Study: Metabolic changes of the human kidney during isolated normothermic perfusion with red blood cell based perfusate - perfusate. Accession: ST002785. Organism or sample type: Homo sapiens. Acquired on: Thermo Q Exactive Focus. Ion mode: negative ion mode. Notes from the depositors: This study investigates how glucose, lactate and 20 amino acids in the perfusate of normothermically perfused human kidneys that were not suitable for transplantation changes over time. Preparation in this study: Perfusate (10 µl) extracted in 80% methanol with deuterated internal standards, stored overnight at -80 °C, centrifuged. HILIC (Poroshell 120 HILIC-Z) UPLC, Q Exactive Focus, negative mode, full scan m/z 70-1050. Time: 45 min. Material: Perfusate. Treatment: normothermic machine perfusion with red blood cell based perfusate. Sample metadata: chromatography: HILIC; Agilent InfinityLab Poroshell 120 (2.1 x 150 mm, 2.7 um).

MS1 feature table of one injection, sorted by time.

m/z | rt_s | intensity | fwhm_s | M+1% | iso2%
254.923 | 722 | 3.4e4 | 2 | - | -
504.994 | 722 | 5.0e4 | 3 | - | -
306.376 | 722 | 1.3e5 | 13 | - | -
115.007 | 723 | 2.9e5 | 4 | - | -
350.745 | 723 | 1.4e5 | 4 | - | -
332.084 | 723 | 1.3e5 | 34 | - | -
163.024 | 723 | 4.8e4 | 4 | - | -
125.900 | 723 | 4.6e4 | 5 | - | -
315.254 | 723 | 4.1e4 | 11 | - | -
167.057 | 723 | 1.1e5 | 33 | - | -
809.804 | 723 | 1.0e5 | 8 | - | -
171.139 | 723 | 1.0e5 | 2 | - | -
351.091 | 723 | 9.2e4 | 4 | - | -
393.857 | 723 | 8.2e4 | 14 | - | -
162.982 | 723 | 6.8e4 | 25 | - | -
205.035 | 723 | 6.6e4 | 5 | - | -
359.108 | 723 | 6.1e4 | 2 | - | -
164.896 | 723 | 5.4e4 | 4 | - | -
306.876 | 724 | 1.7e5 | 13 | - | -
157.005 | 724 | 7.4e4 | 6 | - | -
181.071 | 724 | 6.6e4 | 6 | - | -
254.371 | 724 | 5.2e4 | 18 | - | -
294.890 | 724 | 4.2e4 | 4 | - | -
144.111 | 724 | 4.1e4 | 4 | - | -
113.024 | 724 | 3.4e4 | 3 | - | -
86.000 | 724 | 3.3e4 | 3 | - | -
236.971 | 724 | 4.7e4 | 20 | - | -
351.102 | 724 | 7.6e4 | 4 | - | -
134.865 | 724 | 3.4e4 | 3 | - | -
307.876 | 724 | 1.7e5 | 8 | - | -
182.094 | 724 | 8.8e4 | 4 | - | -
128.951 | 724 | 5.3e4 | 10 | - | -
897.783 | 724 | 4.6e4 | 5 | - | -
311.353 | 724 | 4.4e4 | 4 | - | -
721.824 | 725 | 9.7e4 | 7 | - | -
199.170 | 725 | 6.6e4 | 3 | - | -
172.959 | 725 | 5.3e4 | 1 | - | -
545.863 | 725 | 4.5e4 | 4 | - | -
141.092 | 725 | 3.9e4 | 5 | - | -
127.001 | 725 | 3.6e4 | 3 | - | -
926.328 | 725 | 3.5e4 | 3 | - | -
428.102 | 725 | 3.4e4 | 4 | - | -
250.145 | 726 | 5.7e4 | 27 | - | -
143.021 | 726 | 4.1e4 | 3 | - | -
430.833 | 726 | 3.7e4 | 3 | - | -
612.758 | 726 | 3.5e4 | 5 | - | -
76.970 | 726 | 3.4e4 | 3 | - | -
201.413 | 726 | 1.6e5 | 14 | - | -
194.410 | 726 | 1.2e5 | 13 | - | -
171.139 | 726 | 1.1e5 | 4 | - | -
350.740 | 726 | 6.6e4 | 3 | - | -
828.782 | 726 | 6.3e4 | 10 | - | -
193.024 | 726 | 6.2e4 | 3 | - | -
182.094 | 727 | 7.6e4 | 4 | - | -
168.050 | 727 | 7.2e4 | 2 | - | -
484.026 | 727 | 4.9e4 | 3 | - | -
117.056 | 727 | 4.2e4 | 9 | - | -
414.980 | 727 | 1.4e5 | 11 | - | -
652.822 | 727 | 7.1e4 | 12 | - | -
157.087 | 727 | 5.8e4 | 4 | - | -
136.991 | 727 | 5.7e4 | 17 | - | -
740.802 | 727 | 1.8e5 | 13 | - | -
916.762 | 727 | 8.0e4 | 8 | - | -
140.012 | 727 | 2.1e5 | 12 | - | -
241.012 | 727 | 9.6e4 | 12 | - | -
166.023 | 727 | 5.9e4 | 3 | - | -
122.033 | 727 | 3.9e4 | 4 | - | -
476.858 | 727 | 3.4e4 | 4 | - | -
175.016 | 728 | 2.8e5 | 2 | - | -
633.844 | 728 | 8.1e4 | 9 | - | -
349.099 | 728 | 6.5e4 | 2 | - | -
168.050 | 728 | 7.0e4 | 5 | - | -
452.937 | 728 | 4.0e4 | 3 | - | -
85.999 | 728 | 3.5e4 | 10 | - | -
111.947 | 728 | 5.8e4 | 18 | - | -
935.740 | 728 | 3.4e4 | 7 | - | -
79.957 | 728 | 3.3e4 | 3 | - | -
196.895 | 729 | 5.4e4 | 4 | - | -
144.111 | 729 | 4.6e4 | 18 | - | -
455.080 | 729 | 4.6e4 | 12 | - | -
115.007 | 729 | 2.8e5 | 5 | - | -
351.097 | 729 | 7.4e4 | 6 | - | -
359.109 | 729 | 4.2e4 | 7 | - | -
759.780 | 729 | 4.2e4 | 3 | - | -
182.094 | 730 | 7.4e4 | 5 | - | -
256.871 | 730 | 5.5e4 | 21 | - | -
444.796 | 730 | 5.4e4 | 8 | - | -
281.248 | 730 | 5.1e4 | 22 | - | -
566.840 | 730 | 1.4e5 | 15 | - | -
160.968 | 730 | 5.3e4 | 5 | - | -
352.943 | 730 | 4.6e4 | 6 | - | -
412.847 | 730 | 4.6e4 | 8 | - | -
96.977 | 730 | 3.8e4 | 6 | - | -
394.873 | 730 | 3.7e4 | 4 | - | -
153.992 | 730 | 3.4e4 | 3 | - | -
778.757 | 730 | 8.2e4 | 11 | - | -
604.795 | 730 | 7.2e4 | 13 | - | -
196.895 | 730 | 4.7e4 | 3 | - | -
125.900 | 730 | 4.6e4 | 10 | - | -
481.988 | 731 | 6.4e4 | 15 | - | -
797.890 | 731 | 5.5e4 | 5 | - | -
571.023 | 731 | 3.3e4 | 4 | - | -
467.047 | 731 | 1.3e5 | 13 | - | -
240.020 | 731 | 6.2e4 | 8 | - | -
430.832 | 731 | 6.0e4 | 3 | - | -
172.957 | 731 | 5.2e4 | 9 | - | -
116.035 | 731 | 3.6e4 | 6 | - | -
123.022 | 731 | 1.1e5 | 11 | - | -
501.995 | 731 | 6.8e4 | 6 | - | -
174.012 | 731 | 6.3e4 | 14 | - | -
119.070 | 731 | 5.3e4 | 9 | - | -
241.217 | 731 | 5.1e4 | 26 | - | -
186.078 | 731 | 4.4e4 | 3 | - | -
325.184 | 731 | 4.1e4 | 3 | - | -
343.820 | 731 | 3.7e4 | 4 | - | -
234.379 | 731 | 3.6e4 | 2 | - | -
119.976 | 731 | 3.5e4 | 14 | - | -
96.986 | 731 | 3.2e4 | 6 | - | -
175.005 | 732 | 1.2e5 | 4 | - | -
174.905 | 732 | 9.3e4 | 5 | - | -
76.979 | 732 | 8.8e4 | 8 | - | -
445.079 | 732 | 8.1e4 | 17 | - | -
276.972 | 732 | 6.9e4 | 8 | - | -
486.854 | 732 | 5.5e4 | 16 | - | -
79.957 | 732 | 3.5e4 | 6 | - | -
115.007 | 732 | 2.9e5 | 2 | - | -
103.004 | 732 | 8.3e4 | 17 | - | -
342.316 | 732 | 6.8e4 | 14 | - | -
194.946 | 733 | 1.4e5 | 13 | - | -
273.937 | 733 | 1.2e5 | 17 | - | -
157.087 | 733 | 6.9e4 | 5 | - | -
410.845 | 733 | 5.5e4 | 10 | - | -
212.830 | 733 | 4.3e4 | 8 | - | -
465.041 | 733 | 3.4e4 | 5 | - | -
406.877 | 733 | 3.4e4 | 8 | - | -
640.752 | 733 | 1.0e5 | 11 | - | -
309.900 | 733 | 6.6e4 | 14 | - | -
212.996 | 733 | 4.5e4 | 8 | - | -
445.794 | 733 | 3.9e4 | 9 | - | -
346.856 | 733 | 1.2e5 | 12 | - | -
501.001 | 733 | 5.8e4 | 9 | - | -
816.711 | 733 | 5.7e4 | 6 | - | -
327.839 | 733 | 5.2e4 | 16 | - | -
119.070 | 733 | 4.9e4 | 1 | - | -
562.765 | 733 | 4.1e4 | 6 | - | -
482.033 | 733 | 4.0e4 | 10 | - | -
228.005 | 733 | 3.7e4 | 2 | - | -
168.050 | 734 | 7.4e4 | 2 | - | -
224.096 | 734 | 6.1e4 | 13 | - | -
119.001 | 734 | 4.8e4 | 20 | - | -
274.932 | 734 | 2.1e5 | 15 | - | -
182.094 | 734 | 7.2e4 | 4 | - | -
675.961 | 734 | 6.4e4 | 15 | - | -
310.934 | 734 | 4.9e4 | 11 | - | -
115.007 | 734 | 2.8e5 | 3 | - | -
159.992 | 734 | 1.3e5 | 13 | - | -
116.960 | 734 | 9.9e4 | 14 | - | -
583.819 | 734 | 4.7e4 | 8 | - | -
671.800 | 734 | 4.7e4 | 7 | - | -
125.900 | 734 | 3.3e4 | 3 | - | -
348.845 | 735 | 1.3e5 | 11 | - | -
130.087 | 735 | 9.3e4 | 12 | - | -
167.983 | 735 | 7.1e4 | 18 | - | -
274.938 | 735 | 5.2e4 | 11 | - | -
236.861 | 735 | 4.5e4 | 8 | - | -
250.868 | 735 | 1.5e5 | 12 | - | -
408.867 | 735 | 1.4e5 | 11 | - | -
123.022 | 735 | 8.8e4 | 8 | - | -
95.986 | 735 | 7.3e4 | 8 | - | -
264.961 | 735 | 6.0e4 | 11 | - | -
427.835 | 735 | 4.9e4 | 10 | - | -
351.095 | 735 | 4.6e4 | 7 | - | -
446.074 | 735 | 6.3e4 | 15 | - | -
214.917 | 736 | 2.0e5 | 16 | - | -
78.956 | 736 | 7.2e4 | 2 | - | -
168.050 | 736 | 6.1e4 | 2 | - | -
597.974 | 736 | 4.3e4 | 14 | - | -
171.006 | 736 | 4.1e4 | 3 | - | -
642.748 | 736 | 3.5e4 | 2 | - | -
385.058 | 736 | 3.2e4 | 13 | - | -
464.788 | 736 | 2.9e5 | 11 | - | -
192.957 | 736 | 2.8e5 | 14 | - | -
428.831 | 736 | 2.0e5 | 13 | - | -
139.975 | 736 | 1.6e5 | 14 | - | -
312.869 | 736 | 1.2e5 | 12 | - | -
160.968 | 736 | 7.4e4 | 8 | - | -
196.895 | 736 | 7.1e4 | 5 | - | -
466.787 | 736 | 6.6e4 | 10 | - | -
621.930 | 736 | 6.5e4 | 13 | - | -
294.903 | 736 | 5.6e4 | 9 | - | -
678.706 | 736 | 5.1e4 | 3 | - | -
560.777 | 736 | 3.9e4 | 8 | - | -
145.077 | 736 | 3.4e4 | 8 | - | -
138.013 | 736 | 1.6e5 | 39 | - | -
343.821 | 736 | 5.6e4 | 7 | - | -
537.953 | 736 | 4.2e4 | 8 | - | -
149.108 | 736 | 3.3e4 | 6 | - | -
252.892 | 737 | 4.0e4 | 5 | - | -
79.957 | 737 | 3.7e4 | 2 | - | -
386.035 | 737 | 6.3e4 | 15 | - | -
115.007 | 737 | 3.0e5 | 3 | - | -
212.957 | 737 | 1.4e5 | 12 | - | -
160.950 | 737 | 1.3e5 | 13 | - | -
156.895 | 737 | 6.8e4 | 15 | - | -
168.050 | 737 | 6.4e4 | 3 | - | -
125.900 | 737 | 5.5e4 | 5 | - | -
148.096 | 737 | 3.4e4 | 6 | - | -
290.890 | 738 | 2.1e5 | 15 | - | -
384.056 | 738 | 2.1e5 | 15 | - | -
258.918 | 738 | 9.3e4 | 14 | - | -
296.874 | 738 | 5.9e4 | 12 | - | -
256.966 | 738 | 5.2e4 | 9 | - | -
386.052 | 738 | 4.1e4 | 11 | - | -
370.866 | 738 | 3.5e4 | 6 | - | -
113.024 | 738 | 3.5e4 | 13 | - | -
290.934 | 739 | 4.4e4 | 12 | - | -
348.104 | 739 | 1.1e5 | 9 | - | -
122.025 | 739 | 3.5e4 | 15 | - | -
103.040 | 740 | 1.3e5 | 10 | - | -
139.994 | 740 | 7.9e4 | 12 | - | -
287.397 | 740 | 7.6e4 | 10 | - | -
196.895 | 740 | 6.2e4 | 4 | - | -
160.969 | 740 | 5.8e4 | 5 | - | -
134.894 | 740 | 3.5e4 | 10 | - | -
117.019 | 740 | 9.6e4 | 40 | - | -
168.050 | 740 | 6.3e4 | 3 | - | -
143.071 | 740 | 5.8e4 | 12 | - | -
171.006 | 740 | 4.4e4 | 3 | - | -
450.813 | 740 | 4.2e4 | 5 | - | -
175.021 | 741 | 2.6e5 | 4 | - | -
586.822 | 741 | 2.3e5 | 5 | - | -
624.777 | 741 | 8.8e4 | 5 | - | -
172.958 | 741 | 6.3e4 | 3 | - | -
290.861 | 741 | 3.4e4 | 5 | - | -
332.871 | 741 | 1.7e5 | 6 | - | -
140.971 | 741 | 1.1e5 | 2 | - | -
220.887 | 741 | 6.3e4 | 5 | - | -
74.033 | 741 | 4.0e4 | 7 | - | -
123.022 | 741 | 8.1e4 | 6 | - | -
209.030 | 741 | 6.4e4 | 6 | - | -
186.077 | 741 | 5.7e4 | 5 | - | -
546.791 | 741 | 5.2e4 | 3 | - | -
187.098 | 741 | 4.0e4 | 5 | - | -
115.007 | 742 | 2.9e5 | 30 | - | -
289.076 | 742 | 1.6e5 | 5 | - | -
216.854 | 742 | 1.5e5 | 10 | - | -
582.002 | 742 | 5.9e4 | 5 | - | -
207.014 | 742 | 5.4e4 | 5 | - | -
245.015 | 742 | 4.4e4 | 20 | - | -
205.035 | 742 | 1.5e5 | 5 | - | -
330.882 | 742 | 1.1e5 | 5 | - | -
193.024 | 742 | 1.1e5 | 7 | - | -
190.035 | 742 | 8.1e4 | 4 | - | -
168.980 | 742 | 6.9e4 | 22 | - | -
157.044 | 742 | 5.7e4 | 8 | - | -
646.759 | 742 | 5.1e4 | 5 | - | -
153.992 | 742 | 4.1e4 | 7 | - | -
762.783 | 742 | 3.7e4 | 5 | - | -
325.184 | 742 | 3.3e4 | 4 | - | -
296.913 | 742 | 2.5e5 | 8 | - | -
234.894 | 742 | 2.2e5 | 7 | - | -
392.892 | 742 | 1.7e5 | 7 | - | -
608.804 | 742 | 1.2e5 | 5 | - | -
149.009 | 742 | 1.2e5 | 4 | - | -
336.971 | 742 | 1.1e5 | 6 | - | -
252.905 | 742 | 1.0e5 | 7 | - | -
236.919 | 742 | 6.6e4 | 6 | - | -
158.046 | 742 | 5.3e4 | 17 | - | -
521.980 | 742 | 3.4e4 | 6 | - | -
315.041 | 743 | 1.4e5 | 3 | - | -
334.851 | 743 | 5.2e4 | 6 | - | -
344.319 | 743 | 5.2e4 | 19 | - | -
360.932 | 743 | 5.0e4 | 2 | - | -
376.963 | 743 | 4.8e4 | 6 | - | -
659.987 | 743 | 4.7e4 | 8 | - | -
293.926 | 743 | 4.3e4 | 6 | - | -
123.989 | 743 | 3.7e4 | 15 | - | -
315.254 | 743 | 3.3e4 | 7 | - | -
163.024 | 743 | 1.2e5 | 4 | - | -
157.050 | 743 | 1.1e5 | 21 | - | -
630.785 | 743 | 8.3e4 | 7 | - | -
247.990 | 743 | 6.6e4 | 2 | - | -
161.045 | 743 | 2.3e5 | 7 | - | -
296.895 | 743 | 1.3e5 | 7 | - | -
204.913 | 743 | 1.0e5 | 5 | - | -
280.900 | 743 | 7.9e4 | 8 | - | -
414.875 | 743 | 7.8e4 | 5 | - | -
189.077 | 743 | 7.5e4 | 6 | - | -
168.050 | 743 | 7.5e4 | 7 | - | -
274.961 | 743 | 6.2e4 | 6 | - | -
205.071 | 743 | 4.7e4 | 4 | - | -
530.817 | 744 | 9.4e4 | 5 | - | -
186.077 | 744 | 6.6e4 | 11 | - | -
132.030 | 744 | 5.1e4 | 3 | - | -
135.030 | 744 | 4.3e4 | 4 | - | -
314.889 | 744 | 3.5e4 | 2 | - | -
162.041 | 744 | 1.3e5 | 4 | - | -
229.119 | 744 | 8.9e4 | 5 | - | -
122.033 | 744 | 5.6e4 | 5 | - | -
668.741 | 744 | 4.8e4 | 6 | - | -
111.020 | 744 | 4.6e4 | 20 | - | -
214.940 | 744 | 4.5e4 | 5 | - | -
162.978 | 744 | 4.5e4 | 3 | - | -
116.035 | 744 | 3.9e4 | 7 | - | -
295.919 | 744 | 1.6e5 | 8 | - | -
198.981 | 744 | 6.3e4 | 6 | - | -
179.056 | 744 | 5.5e4 | 2 | - | -
135.045 | 744 | 3.3e4 | 9 | - | -
570.849 | 745 | 3.1e5 | 9 | - | -
220.945 | 745 | 2.7e5 | 8 | - | -
378.898 | 745 | 1.3e5 | 9 | - | -
434.839 | 745 | 6.7e4 | 6 | - | -
98.967 | 745 | 6.5e4 | 3 | - | -
232.915 | 745 | 5.9e4 | 6 | - | -
279.990 | 745 | 5.6e4 | 7 | - | -
244.906 | 745 | 4.7e4 | 3 | - | -
162.939 | 745 | 3.8e4 | 3 | - | -
514.844 | 745 | 2.9e5 | 7 | - | -
274.887 | 745 | 1.9e5 | 6 | - | -
318.877 | 745 | 1.1e5 | 7 | - | -
652.767 | 745 | 9.5e4 | 7 | - | -
466.059 | 745 | 8.3e4 | 8 | - | -
180.952 | 745 | 6.8e4 | 7 | - | -
346.938 | 745 | 3.5e4 | 3 | - | -
254.961 | 745 | 3.4e4 | 4 | - | -
592.830 | 745 | 2.3e5 | 12 | - | -
240.973 | 745 | 1.1e5 | 10 | - | -
286.916 | 745 | 1.0e5 | 5 | - | -
340.859 | 745 | 6.5e4 | 6 | - | -
178.934 | 745 | 5.5e4 | 4 | - | -
548.061 | 745 | 5.3e4 | 4 | - | -
224.096 | 745 | 5.0e4 | 12 | - | -
140.974 | 746 | 2.5e5 | 2 | - | -
274.916 | 746 | 2.0e5 | 15 | - | -
356.890 | 746 | 1.5e5 | 3 | - | -
536.825 | 746 | 8.8e4 | 3 | - | -
400.880 | 746 | 8.1e4 | 11 | - | -
454.822 | 746 | 7.9e4 | 4 | - | -
435.845 | 746 | 6.2e4 | 8 | - | -
184.994 | 746 | 5.4e4 | 2 | - | -
318.896 | 746 | 5.0e4 | 3 | - | -
264.934 | 746 | 4.6e4 | 5 | - | -
496.877 | 746 | 4.5e4 | 4 | - | -
526.080 | 746 | 4.5e4 | 6 | - | -
149.109 | 746 | 3.7e4 | 5 | - | -
528.828 | 746 | 3.6e4 | 6 | - | -
424.853 | 746 | 1.1e5 | 5 | - | -
141.052 | 746 | 8.1e4 | 4 | - | -
378.917 | 746 | 7.1e4 | 5 | - | -
173.072 | 746 | 5.6e4 | 5 | - | -
681.969 | 746 | 4.8e4 | 5 | - | -
422.862 | 746 | 4.2e4 | 3 | - | -
402.860 | 746 | 3.9e4 | 3 | - | -
151.040 | 746 | 3.4e4 | 7 | - | -
302.948 | 746 | 1.2e5 | 9 | - | -
240.992 | 746 | 9.6e4 | 8 | - | -
384.951 | 746 | 9.4e4 | 2 | - | -
596.846 | 746 | 8.2e4 | 6 | - | -
354.892 | 746 | 5.4e4 | 7 | - | -
674.749 | 746 | 3.5e4 | 3 | - | -
229.002 | 746 | 3.3e4 | 4 | - | -
344.958 | 747 | 2.7e5 | 10 | - | -
175.017 | 747 | 2.6e5 | 4 | - | -
258.964 | 747 | 1.7e5 | 33 | - | -
374.907 | 747 | 1.6e5 | 9 | - | -
82.003 | 747 | 1.3e5 | 3 | - | -
196.863 | 747 | 9.8e4 | 9 | - | -
485.026 | 747 | 6.4e4 | 16 | - | -
144.111 | 747 | 5.7e4 | 2 | - | -
137.036 | 747 | 5.5e4 | 9 | - | -
260.999 | 747 | 4.2e4 | 10 | - | -
139.081 | 747 | 4.2e4 | 6 | - | -
452.064 | 747 | 3.2e4 | 3 | - | -
614.812 | 747 | 2.0e5 | 23 | - | -
420.883 | 747 | 1.1e5 | 6 | - | -
197.014 | 747 | 8.7e4 | 6 | - | -
263.959 | 747 | 4.3e4 | 4 | - | -
343.821 | 747 | 3.6e4 | 4 | - | -
540.925 | 747 | 7.8e4 | 12 | - | -
119.000 | 747 | 5.7e4 | 10 | - | -
361.993 | 747 | 5.1e4 | 3 | - | -
377.922 | 747 | 4.7e4 | 5 | - | -
502.886 | 747 | 4.2e4 | 4 | - | -
141.974 | 747 | 3.5e4 | 4 | - | -
306.902 | 747 | 1.6e5 | 16 | - | -
322.000 | 747 | 9.6e4 | 11 | - | -
119.070 | 747 | 4.9e4 | 15 | - | -
131.072 | 747 | 4.1e4 | 3 | - | -
272.925 | 747 | 4.1e4 | 2 | - | -
396.911 | 748 | 3.9e4 | 2 | - | -
280.968 | 748 | 3.8e4 | 4 | - | -
312.879 | 748 | 3.6e4 | 2 | - | -
162.978 | 748 | 8.2e4 | 5 | - | -
141.055 | 748 | 7.1e4 | 2 | - | -
264.953 | 748 | 6.1e4 | 7 | - | -
177.983 | 748 | 4.5e4 | 3 | - | -
140.012 | 748 | 3.8e4 | 4 | - | -
336.890 | 748 | 4.9e4 | 6 | - | -
311.086 | 748 | 4.0e4 | 5 | - | -
135.045 | 749 | 6.4e4 | 5 | - | -
